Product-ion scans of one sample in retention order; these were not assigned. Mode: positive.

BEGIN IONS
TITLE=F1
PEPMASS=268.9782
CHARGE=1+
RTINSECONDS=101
64.116 3
158.216 2
191.165 2
268.977 100
END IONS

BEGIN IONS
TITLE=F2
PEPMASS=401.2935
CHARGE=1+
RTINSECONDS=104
50.855 5
53.348 5
60.485 5
74.097 100
76.280 6
183.162 13
220.526 11
390.823 7
END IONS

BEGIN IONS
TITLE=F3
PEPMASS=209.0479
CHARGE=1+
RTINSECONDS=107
70.066 100
84.045 20
123.023 21
135.023 46
153.033 17
173.039 10
181.097 38
185.928 18
203.938 25
209.045 11
END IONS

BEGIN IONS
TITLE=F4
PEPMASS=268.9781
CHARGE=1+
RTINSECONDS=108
50.406 2
50.784 2
54.223 2
65.878 2
89.893 3
135.284 2
150.853 2
224.298 2
268.977 100
END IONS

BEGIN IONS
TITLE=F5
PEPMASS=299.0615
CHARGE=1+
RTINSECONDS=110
73.047 6
86.097 8
201.123 7
225.054 4
242.882 4
266.999 4
281.053 7
283.030 14
285.029 7
299.061 100
END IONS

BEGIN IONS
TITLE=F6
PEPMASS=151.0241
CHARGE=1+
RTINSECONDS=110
95.086 34
98.985 67
122.984 33
133.035 100
151.024 95
END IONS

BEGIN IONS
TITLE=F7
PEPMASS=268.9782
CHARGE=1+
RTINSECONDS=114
52.978 2
56.086 3
89.899 2
91.057 3
149.010 3
163.134 2
220.745 3
268.977 100
END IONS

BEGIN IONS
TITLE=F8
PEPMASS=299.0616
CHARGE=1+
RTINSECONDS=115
123.953 4
218.189 16
266.998 6
281.051 6
283.029 18
285.027 10
299.061 100
END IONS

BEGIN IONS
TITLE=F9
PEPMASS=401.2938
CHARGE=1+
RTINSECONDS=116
54.013 3
74.097 100
127.073 3
183.163 13
218.028 18
303.312 5
END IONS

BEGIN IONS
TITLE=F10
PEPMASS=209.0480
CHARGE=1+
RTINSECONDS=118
123.023 46
135.023 100
153.034 35
161.039 21
173.039 40
185.928 30
203.938 89
209.045 34
END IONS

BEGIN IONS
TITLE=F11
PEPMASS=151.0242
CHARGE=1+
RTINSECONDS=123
67.055 21
85.930 23
98.985 46
103.082 21
122.984 26
133.035 70
143.081 22
151.024 100
END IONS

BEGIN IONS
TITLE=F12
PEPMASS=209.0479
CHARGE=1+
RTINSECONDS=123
123.023 45
135.023 100
153.034 26
161.039 30
173.038 39
182.807 16
185.928 31
192.982 18
203.938 96
209.044 20
END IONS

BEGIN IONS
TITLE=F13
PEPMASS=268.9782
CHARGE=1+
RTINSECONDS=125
76.091 2
220.253 3
220.275 7
254.938 3
268.977 100
END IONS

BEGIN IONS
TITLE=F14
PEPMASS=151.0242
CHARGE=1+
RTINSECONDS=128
61.982 14
98.984 22
133.035 41
151.023 100
END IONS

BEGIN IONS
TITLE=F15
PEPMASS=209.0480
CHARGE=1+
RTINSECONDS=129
118.901 16
123.024 34
135.023 100
153.034 34
161.039 21
173.039 29
185.927 28
203.938 90
207.032 17
209.046 35
END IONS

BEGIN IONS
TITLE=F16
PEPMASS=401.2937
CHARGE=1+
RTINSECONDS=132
74.097 100
75.097 4
91.007 4
96.885 4
147.185 6
183.162 11
254.872 4
303.337 10
330.290 4
END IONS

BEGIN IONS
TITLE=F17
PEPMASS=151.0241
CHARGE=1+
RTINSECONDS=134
95.086 33
98.984 29
109.065 32
133.034 93
151.024 100
END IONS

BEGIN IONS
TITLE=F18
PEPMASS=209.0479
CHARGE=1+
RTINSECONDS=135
68.074 17
90.951 15
123.023 57
135.023 100
153.034 30
173.039 25
173.905 15
185.927 31
203.938 65
209.046 42
END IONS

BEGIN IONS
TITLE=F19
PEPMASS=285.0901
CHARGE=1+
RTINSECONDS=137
134.060 7
150.055 13
152.071 36
233.092 5
234.100 11
267.000 7
268.976 76
270.979 100
272.956 5
283.029 7
END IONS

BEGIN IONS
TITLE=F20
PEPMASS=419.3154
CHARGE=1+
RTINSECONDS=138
51.914 5
57.068 6
57.070 38
63.976 6
71.086 100
85.102 39
149.023 81
155.840 7
386.377 6
END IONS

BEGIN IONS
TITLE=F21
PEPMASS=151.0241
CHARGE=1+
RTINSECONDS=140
93.000 23
95.086 25
122.984 33
133.035 78
151.024 100
END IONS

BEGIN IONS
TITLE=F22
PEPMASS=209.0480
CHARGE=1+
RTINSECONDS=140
123.024 59
135.023 100
143.011 18
153.034 25
153.065 17
173.039 27
185.927 32
203.939 100
207.032 21
209.046 42
END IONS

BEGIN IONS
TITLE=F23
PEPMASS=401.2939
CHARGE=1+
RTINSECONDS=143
74.097 100
147.186 4
183.162 14
218.191 5
218.216 11
END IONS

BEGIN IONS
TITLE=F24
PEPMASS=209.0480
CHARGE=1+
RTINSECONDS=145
123.024 47
135.023 100
153.034 31
156.025 14
161.039 24
173.039 32
185.928 40
203.938 82
209.045 23
END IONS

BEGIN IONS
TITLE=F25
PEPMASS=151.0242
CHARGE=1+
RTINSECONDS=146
63.915 30
67.055 29
95.087 28
106.946 27
122.984 32
123.080 36
131.954 27
133.035 98
151.024 100
END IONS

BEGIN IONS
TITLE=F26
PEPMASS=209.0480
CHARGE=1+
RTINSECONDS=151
123.023 45
135.023 100
153.034 30
161.039 14
173.040 34
185.927 22
192.981 20
203.938 71
207.032 15
209.046 35
END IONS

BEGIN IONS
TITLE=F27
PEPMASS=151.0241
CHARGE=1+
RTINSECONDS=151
98.985 35
122.985 27
133.035 87
151.024 100
END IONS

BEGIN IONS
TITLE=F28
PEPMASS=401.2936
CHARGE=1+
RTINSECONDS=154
61.032 3
74.097 100
147.186 4
156.988 3
175.150 3
183.162 12
218.199 10
218.225 6
259.982 3
303.340 4
END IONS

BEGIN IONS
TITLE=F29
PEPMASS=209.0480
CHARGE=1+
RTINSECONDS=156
86.026 11
123.023 39
135.023 100
153.033 29
173.039 25
185.928 28
193.017 13
203.939 50
209.044 19
END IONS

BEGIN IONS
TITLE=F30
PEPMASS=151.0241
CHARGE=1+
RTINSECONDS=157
98.984 35
133.035 93
151.024 100
END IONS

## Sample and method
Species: Escherichia coli
Acquired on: Q Exactive HF
Study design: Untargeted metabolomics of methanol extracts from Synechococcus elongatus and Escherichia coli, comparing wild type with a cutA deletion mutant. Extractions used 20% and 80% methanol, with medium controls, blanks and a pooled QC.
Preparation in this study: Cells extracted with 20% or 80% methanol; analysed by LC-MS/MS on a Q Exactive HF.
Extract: 20% methanol
Genotype: cutA knockout
Strain: BW25113
Study: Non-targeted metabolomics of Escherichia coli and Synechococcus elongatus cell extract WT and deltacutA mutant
